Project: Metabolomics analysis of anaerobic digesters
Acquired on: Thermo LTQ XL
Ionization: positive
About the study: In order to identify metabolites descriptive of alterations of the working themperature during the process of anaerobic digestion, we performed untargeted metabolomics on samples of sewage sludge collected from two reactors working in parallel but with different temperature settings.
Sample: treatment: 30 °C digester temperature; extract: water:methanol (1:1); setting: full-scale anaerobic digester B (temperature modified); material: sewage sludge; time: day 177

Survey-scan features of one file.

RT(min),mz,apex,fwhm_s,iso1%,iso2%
23.56,123.091,2.7e5,6,-,-
23.56,64.015,1.7e5,7,-,-
23.56,164.107,6.5e4,4,-,-
23.56,286.106,1.2e4,30,-,-
23.58,356.352,8.7e3,54,-,-
23.59,60.044,3.6e5,7,-,-
23.62,547.403,8.0e3,15,-,-
23.64,181.028,6.2e4,56,-,-
23.65,146.093,1.2e4,17,-,-
23.65,150.094,8.6e3,19,-,-
23.67,60.044,3.8e5,7,2,-
23.67,146.095,8.2e3,7,-,-
23.68,64.015,1.9e5,8,-,-
23.68,164.080,1.1e4,34,-,-
23.68,164.140,9.7e3,9,-,-
23.70,325.073,1.1e4,51,-,-
23.75,286.121,1.1e4,14,-,-
23.75,82.970,9.2e3,102,-,-
23.75,164.120,8.9e3,9,-,-
23.76,124.095,9.4e3,14,-,-
23.76,326.066,9.1e3,37,-,-
23.78,60.044,3.4e5,7,-,-
23.79,79.989,4.1e5,4,1,-
23.81,104.992,8.7e3,76,-,-
23.82,79.989,4.2e5,4,1,-
23.84,60.044,3.7e5,5,-,-
23.85,286.107,1.0e4,17,-,-
23.87,124.086,1.2e4,31,-,-
23.87,164.121,9.1e3,29,-,-
23.88,79.989,4.4e5,4,-,-
23.88,176.139,6.3e4,150,-,-
23.88,164.140,1.0e4,28,-,-
23.90,79.029,9.4e3,16,-,-
23.91,81.987,2.0e4,15,-,-
23.91,419.276,1.2e4,8,-,-
23.91,609.176,8.6e3,29,-,-
23.93,60.044,4.0e5,7,-,-
23.93,165.109,1.9e5,38,-,-
23.93,64.015,1.8e5,6,-,-
23.93,117.113,1.2e5,89,-,-
23.93,526.430,7.8e3,30,-,-
23.96,326.068,9.9e3,15,-,-
23.96,105.042,7.7e3,33,-,-
23.97,82.052,9.0e3,28,-,-
23.99,268.097,1.6e4,6,-,-
23.99,263.178,1.1e4,5,-,-
23.99,146.094,9.4e3,16,-,-
24.00,60.044,3.6e5,7,-,-
24.00,64.015,1.6e5,5,-,-
24.02,120.966,1.2e4,24,-,-
24.05,112.895,2.9e4,45,-,-
24.05,81.044,1.1e4,46,-,-
24.05,286.108,1.0e4,11,-,-
24.08,114.892,1.1e4,27,-,-
24.09,79.989,3.6e5,6,-,-
24.09,123.091,2.3e5,8,-,-
24.13,406.202,9.9e3,51,-,-
24.13,163.968,9.9e3,18,-,-
24.14,398.003,1.3e4,8,-,-
24.19,171.149,5.9e4,325,9,-
24.19,263.178,8.0e3,22,-,-
24.20,123.091,2.3e5,21,-,-
24.20,146.980,7.7e3,12,-,-
24.22,60.044,4.1e5,16,-,-
24.22,268.103,1.1e4,16,-,-
24.22,164.119,8.7e3,6,-,-
24.23,482.405,1.3e4,12,-,-
24.26,81.987,2.3e4,27,-,-
24.26,164.117,1.6e4,24,-,-
24.26,463.303,9.3e3,27,-,-
24.28,268.103,1.3e4,5,-,-
24.28,83.060,1.1e4,13,-,-
24.28,104.992,9.4e3,8,-,-
24.29,158.012,8.6e3,17,-,-
24.31,79.989,3.4e5,4,-,-
24.31,286.120,8.8e3,9,-,-
24.31,95.024,8.4e3,24,-,-
24.32,120.966,9.2e3,12,-,-
24.35,345.170,8.2e3,27,-,-
24.37,60.044,3.2e5,3,1,-
24.39,64.015,1.8e5,4,-,-
24.40,96.921,1.0e4,28,-,-
24.42,60.044,3.4e5,12,-,-
24.42,286.120,1.1e4,18,-,-
24.42,81.044,9.3e3,15,-,-
24.42,104.992,8.7e3,8,-,-
24.42,56.049,8.1e3,12,-,-
24.43,268.098,7.8e3,6,-,-
24.45,96.921,1.1e4,11,-,-
24.46,164.118,1.1e4,13,-,-
24.46,286.107,8.8e3,7,-,-
24.48,124.086,1.1e4,31,-,-
24.49,212.086,1.2e4,10,-,-
24.51,117.113,1.2e5,15,-,-
24.51,114.091,1.7e4,23,-,-
24.51,81.987,1.7e4,11,-,-
24.52,112.895,3.1e4,15,-,-
24.54,123.091,1.8e5,11,-,-
24.55,60.044,3.5e5,8,-,-
24.58,79.989,4.0e5,4,-,-
24.64,79.989,3.9e5,5,-,-
24.69,60.044,3.5e5,7,-,-
24.71,325.072,1.2e4,7,-,-
24.72,286.106,8.5e3,6,-,-
24.74,64.015,1.7e5,8,-,-
24.80,60.044,3.5e5,11,-,-
24.80,123.091,1.4e5,10,-,-
24.84,59.059,2.0e4,9,-,-
24.88,79.989,3.9e5,8,-,-
24.88,166.114,8.1e3,8,-,-
24.92,60.044,3.3e5,4,-,-
24.92,64.015,1.7e5,10,-,-
